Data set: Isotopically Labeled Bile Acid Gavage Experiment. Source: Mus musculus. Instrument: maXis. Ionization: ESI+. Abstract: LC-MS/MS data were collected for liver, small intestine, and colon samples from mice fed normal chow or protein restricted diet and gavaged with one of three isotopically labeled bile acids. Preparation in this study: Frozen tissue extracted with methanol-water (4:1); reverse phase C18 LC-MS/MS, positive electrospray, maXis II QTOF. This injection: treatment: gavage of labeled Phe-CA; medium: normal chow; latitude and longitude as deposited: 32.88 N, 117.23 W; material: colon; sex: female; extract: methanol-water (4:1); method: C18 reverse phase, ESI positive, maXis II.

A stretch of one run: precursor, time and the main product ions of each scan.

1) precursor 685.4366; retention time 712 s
90.9773 [33]; 132.9892 [34]; 137.0602 [28]; 138.0655 [31]; 147.0022 [28]; 153.0560 [26]; 158.9645 [175]; 179.0702 [30]; 181.0802 [29]; 193.0860 [47]; 195.1003 [31]; 197.0784 [53]; 200.9503 [64]; 209.0796 [36]; 216.9228 [115]; 226.9517 [248]; 237.1064 [29]; 238.9830 [28]; 253.1086 [36]; 293.1749 [32]; 295.1533 [65]; 336.9294 [75]; 343.2260 [54]; 362.9281 [74]; 404.9183 [33]; 683.5737 [42]; 683.6313 [211]; 685.4356 [999]

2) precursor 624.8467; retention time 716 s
80.9500 [48]; 90.9772 [110]; 123.0419 [44]; 137.0562 [33]; 147.0030 [28]; 158.9642 [409]; 181.0876 [27]; 197.0764 [35]; 200.9520 [150]; 216.9234 [400]; 217.0421 [33]; 218.9202 [103]; 226.9521 [932]; 293.1377 [31]; 294.9405 [31]; 295.1510 [28]; 309.1354 [29]; 336.9286 [79]; 352.8980 [76]; 354.8910 [36]; 393.9724 [25]; 420.8839 [41]; 457.9841 [24]; 477.9898 [42]; 540.0079 [103]; 558.0212 [27]; 622.0293 [999]; 623.0319 [210]

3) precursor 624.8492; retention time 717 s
80.9477 [23]; 90.9769 [89]; 122.0356 [25]; 123.0394 [46]; 150.9981 [23]; 158.9650 [224]; 200.9515 [164]; 216.9232 [518]; 217.0252 [23]; 217.0829 [25]; 218.9211 [67]; 223.0959 [28]; 226.9509 [720]; 227.9538 [25]; 251.0898 [36]; 253.1438 [26]; 294.9396 [30]; 311.3008 [26]; 352.9052 [34]; 415.9701 [43]; 420.8918 [22]; 475.9979 [25]; 477.9980 [29]; 540.0048 [130]; 558.0183 [50]; 621.4077 [22]; 622.0287 [999]; 623.0313 [137]

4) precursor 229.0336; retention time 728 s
144.9825 [62]; 146.9808 [43]; 162.9928 [999]; 163.9955 [59]; 164.9912 [592]; 165.9929 [24]; 172.9884 [518]; 173.9910 [36]; 174.9864 [299]; 227.0345 [30]

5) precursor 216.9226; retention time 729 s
80.9477 [48]; 132.9642 [82]; 135.0660 [40]; 146.9827 [136]; 147.0403 [54]; 150.9749 [315]; 151.9754 [51]; 159.0926 [64]; 160.9697 [200]; 164.9903 [999]; 165.9957 [44]; 174.9854 [410]; 175.9893 [54]; 187.1053 [46]; 215.1272 [70]

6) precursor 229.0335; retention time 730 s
90.9769 [55]; 144.9826 [46]; 146.9810 [45]; 162.9929 [999]; 163.9963 [41]; 164.9910 [557]; 172.9887 [481]; 173.9896 [28]; 174.9864 [303]; 175.9880 [21]

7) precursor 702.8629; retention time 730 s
90.9766 [68]; 158.9639 [260]; 226.9516 [999]; 227.9557 [30]; 282.8907 [20]; 294.9383 [58]; 362.9260 [148]; 430.9159 [53]
